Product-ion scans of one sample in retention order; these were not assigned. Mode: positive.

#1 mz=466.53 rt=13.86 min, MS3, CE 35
423.120 (999), 421.970 (160), 379.019 (73), 377.043 (175), 339.159 (462), 338.182 (444), 337.088 (792), 336.468 (121), 294.047 (164), 292.218 (385)

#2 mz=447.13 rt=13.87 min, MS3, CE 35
402.980 (470), 385.810 (141), 357.005 (49), 316.100 (108), 299.884 (116), 271.941 (999), 226.185 (521)

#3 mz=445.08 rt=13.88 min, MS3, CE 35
416.377 (173), 401.059 (999), 398.723 (103), 369.696 (81), 328.144 (69), 272.192 (114), 270.288 (59), 224.245 (149)

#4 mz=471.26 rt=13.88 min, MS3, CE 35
443.317 (86), 430.292 (51), 369.302 (90), 268.151 (999), 250.176 (124), 244.124 (480), 226.059 (191), 209.070 (52), 190.119 (43)

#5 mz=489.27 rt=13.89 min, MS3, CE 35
472.276 (127), 471.289 (999), 389.242 (84), 388.232 (444), 286.193 (75), 268.189 (188)

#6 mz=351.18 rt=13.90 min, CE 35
314.983 (107), 222.160 (60), 219.979 (999), 132.070 (57)

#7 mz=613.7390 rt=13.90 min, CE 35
595.224 (172), 577.074 (741), 569.315 (425), 555.061 (208), 540.621 (145), 524.088 (282), 497.211 (217), 496.277 (506), 485.109 (501), 484.018 (748), 483.281 (160), 482.289 (999), 462.246 (305), 413.447 (152)

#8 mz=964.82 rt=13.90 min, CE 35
929.278 (423), 928.057 (999), 926.331 (286), 899.775 (355), 899.088 (451), 836.362 (777), 835.179 (385), 833.582 (412), 832.855 (855), 816.142 (440), 813.185 (243), 744.634 (402), 683.107 (456), 397.715 (392)

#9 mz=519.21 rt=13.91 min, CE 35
501.253 (999), 459.154 (191), 447.223 (734), 429.241 (671), 422.400 (58), 421.352 (102), 411.188 (216), 403.387 (90), 390.098 (112), 389.465 (74), 388.217 (77), 368.308 (93), 316.146 (357), 298.203 (114)

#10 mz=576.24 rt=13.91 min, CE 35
540.157 (61), 530.050 (50), 487.169 (56), 447.071 (999), 445.059 (353), 444.445 (57), 356.425 (80)

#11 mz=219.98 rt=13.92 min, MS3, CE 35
201.904 (999), 184.060 (412), 173.543 (61), 129.985 (273)

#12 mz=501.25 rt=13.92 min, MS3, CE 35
457.206 (91), 430.242 (113), 429.154 (280), 427.548 (60), 411.208 (999), 351.201 (110), 300.166 (41), 298.639 (112), 297.990 (711), 226.163 (175)

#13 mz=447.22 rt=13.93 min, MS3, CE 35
429.260 (999), 387.232 (112), 346.220 (584), 244.182 (67), 226.207 (381), 167.047 (59)

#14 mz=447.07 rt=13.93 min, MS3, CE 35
403.166 (126), 385.972 (176), 341.297 (89), 334.130 (46), 316.896 (120), 316.120 (100), 299.921 (140), 272.038 (999), 243.421 (47), 226.177 (232)

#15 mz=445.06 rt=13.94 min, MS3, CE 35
401.102 (999), 316.138 (52), 272.070 (448), 270.132 (177), 226.174 (55), 224.079 (263), 120.021 (202)

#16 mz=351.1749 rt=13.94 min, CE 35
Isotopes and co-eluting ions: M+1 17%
220.049 (999), 132.027 (47)

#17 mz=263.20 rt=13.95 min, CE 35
245.217 (460), 221.851 (234), 201.060 (45), 173.960 (64), 134.894 (153), 132.013 (999)

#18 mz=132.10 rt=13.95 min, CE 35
85.912 (999)

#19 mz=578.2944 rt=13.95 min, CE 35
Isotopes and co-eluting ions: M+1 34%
447.051 (999)

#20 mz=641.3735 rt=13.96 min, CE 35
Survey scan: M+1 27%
623.458 (128), 605.240 (61), 583.352 (79), 523.396 (82), 513.393 (115), 510.203 (176), 449.142 (61), 400.213 (154), 382.233 (329), 379.360 (999), 364.260 (193), 361.412 (418), 263.184 (131), 235.166 (76)

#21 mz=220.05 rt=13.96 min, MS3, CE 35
201.932 (999), 184.029 (420), 174.057 (41), 173.453 (53), 130.036 (151)

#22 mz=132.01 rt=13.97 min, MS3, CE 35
85.929 (999)

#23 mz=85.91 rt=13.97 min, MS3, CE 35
68.900 (999)

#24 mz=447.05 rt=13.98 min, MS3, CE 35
402.998 (294), 386.007 (139), 317.311 (65), 316.043 (76), 299.785 (88), 272.002 (999), 226.113 (258)

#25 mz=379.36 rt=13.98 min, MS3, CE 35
362.353 (214), 361.385 (999), 351.330 (109), 344.325 (50), 343.316 (67), 251.303 (107), 242.229 (89), 224.192 (114), 221.103 (265)

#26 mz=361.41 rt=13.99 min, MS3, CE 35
344.214 (235), 343.258 (999), 326.412 (60), 233.155 (172), 207.152 (58)

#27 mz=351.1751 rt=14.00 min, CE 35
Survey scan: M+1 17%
220.046 (999), 131.889 (46)

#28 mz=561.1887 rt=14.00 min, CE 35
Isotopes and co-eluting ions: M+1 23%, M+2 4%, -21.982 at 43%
543.317 (246), 489.272 (713), 471.252 (999), 358.229 (276), 268.137 (144)

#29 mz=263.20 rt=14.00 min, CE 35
246.058 (132), 245.155 (245), 172.003 (41), 147.013 (53), 134.938 (217), 132.023 (999)

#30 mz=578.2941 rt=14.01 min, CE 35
447.122 (999)

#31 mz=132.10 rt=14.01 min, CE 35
85.929 (999)

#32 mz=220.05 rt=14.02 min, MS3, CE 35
201.930 (999), 184.066 (418), 174.121 (52), 129.982 (179)

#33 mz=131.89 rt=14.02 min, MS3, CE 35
85.959 (999)

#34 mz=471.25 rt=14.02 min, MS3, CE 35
430.396 (55), 427.331 (115), 411.334 (47), 369.086 (46), 268.098 (999), 250.041 (113), 244.053 (381), 226.040 (215), 209.065 (54), 190.077 (46), 148.104 (40)

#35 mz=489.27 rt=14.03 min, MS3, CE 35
471.231 (999), 429.060 (47), 388.196 (428), 286.056 (83), 268.096 (234)

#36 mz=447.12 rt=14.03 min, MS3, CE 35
403.050 (326), 386.053 (127), 357.026 (52), 317.081 (45), 316.121 (144), 299.945 (110), 272.017 (999), 226.051 (381)

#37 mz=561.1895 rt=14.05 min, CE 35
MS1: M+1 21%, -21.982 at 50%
543.253 (288), 489.388 (757), 471.271 (999), 358.168 (353), 268.113 (149), 244.157 (42)

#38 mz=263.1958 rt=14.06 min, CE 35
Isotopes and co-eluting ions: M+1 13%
246.139 (831), 245.103 (359), 235.078 (75), 200.862 (110), 199.175 (52), 191.183 (152), 178.034 (83), 174.065 (81), 172.960 (365), 166.021 (469), 134.982 (792), 132.024 (999)

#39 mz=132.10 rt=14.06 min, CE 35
85.943 (999)

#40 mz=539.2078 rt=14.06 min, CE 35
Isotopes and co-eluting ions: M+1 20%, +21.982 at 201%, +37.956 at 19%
521.168 (999), 431.148 (44), 335.983 (59), 318.154 (163)

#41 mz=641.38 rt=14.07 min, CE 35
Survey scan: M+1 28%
623.358 (50), 583.378 (56), 513.298 (61), 510.160 (77), 400.362 (185), 382.255 (264), 379.300 (999), 364.400 (215), 362.361 (92), 361.282 (386), 343.274 (76), 263.187 (51), 235.189 (51), 221.136 (49)

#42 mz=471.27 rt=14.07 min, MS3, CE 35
427.371 (84), 369.202 (49), 268.112 (999), 250.153 (69), 244.064 (319), 226.078 (79), 208.995 (48), 207.946 (47)

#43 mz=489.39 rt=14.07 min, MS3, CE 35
471.271 (999), 388.269 (822), 369.241 (65), 286.173 (67), 268.239 (96)

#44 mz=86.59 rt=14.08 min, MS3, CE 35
68.820 (999)

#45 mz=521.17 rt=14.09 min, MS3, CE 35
431.103 (236), 413.193 (721), 371.988 (239), 371.212 (279), 354.228 (488), 353.152 (376), 318.080 (999), 312.119 (123), 294.158 (166), 228.087 (385), 210.101 (766), 204.146 (506), 186.139 (86), 167.967 (247)

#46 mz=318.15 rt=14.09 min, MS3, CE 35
228.066 (999), 210.255 (101), 169.332 (81), 168.059 (165), 125.767 (233)

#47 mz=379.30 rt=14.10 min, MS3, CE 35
362.354 (414), 361.341 (999), 351.358 (239), 344.447 (54), 343.515 (99), 342.904 (65), 321.952 (49), 279.121 (73), 251.234 (111), 242.280 (90), 231.148 (69), 225.331 (55), 224.157 (97), 221.143 (352)

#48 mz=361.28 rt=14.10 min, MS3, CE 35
344.337 (205), 343.350 (999), 261.414 (51), 233.150 (900), 231.283 (61), 224.521 (46)

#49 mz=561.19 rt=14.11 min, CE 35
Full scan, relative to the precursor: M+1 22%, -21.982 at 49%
543.260 (311), 489.296 (692), 471.251 (999), 358.193 (313), 268.109 (179)

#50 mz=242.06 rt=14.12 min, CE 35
225.255 (208), 224.030 (863), 196.086 (57), 170.024 (999), 151.957 (392), 124.033 (441), 112.961 (132)

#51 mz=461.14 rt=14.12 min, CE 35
242.032 (999)

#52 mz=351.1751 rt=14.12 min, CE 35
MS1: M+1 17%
334.050 (271), 316.254 (45), 307.971 (294), 298.246 (45), 293.980 (246), 255.142 (81), 254.268 (117), 223.164 (208), 221.177 (879), 220.153 (999), 213.857 (83), 175.997 (96), 149.159 (116), 148.007 (91)

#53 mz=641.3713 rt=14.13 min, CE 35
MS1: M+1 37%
623.325 (55), 513.459 (69), 458.474 (43), 400.277 (180), 382.379 (346), 379.279 (999), 364.297 (224), 362.392 (105), 361.333 (409), 343.260 (47), 263.175 (58), 251.198 (61), 235.055 (91), 221.131 (52)

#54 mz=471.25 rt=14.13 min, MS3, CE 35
427.342 (55), 411.070 (43), 393.091 (40), 286.205 (47), 268.133 (999), 250.011 (125), 244.137 (513), 226.109 (92)

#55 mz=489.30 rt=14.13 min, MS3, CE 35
471.343 (999), 388.257 (506), 286.133 (86), 268.205 (119)

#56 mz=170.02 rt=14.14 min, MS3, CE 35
152.000 (999)

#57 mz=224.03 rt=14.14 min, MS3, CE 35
195.888 (999), 151.885 (304)

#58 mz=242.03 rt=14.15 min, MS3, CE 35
224.192 (539), 169.992 (999), 152.108 (277), 123.988 (536)

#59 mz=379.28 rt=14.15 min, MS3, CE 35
362.408 (190), 361.337 (999), 351.302 (116), 344.260 (77), 251.189 (99), 242.316 (81), 221.210 (174)

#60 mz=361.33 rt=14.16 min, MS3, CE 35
344.238 (292), 343.254 (999), 326.317 (80), 316.179 (50), 233.217 (612)

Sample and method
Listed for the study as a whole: food metagenome, blank sample
Instrument: LTQ-FT (Thermo Fisher Scientific)
Run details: food: Cheese (Parmesan); organism: food metagenome
Dataset: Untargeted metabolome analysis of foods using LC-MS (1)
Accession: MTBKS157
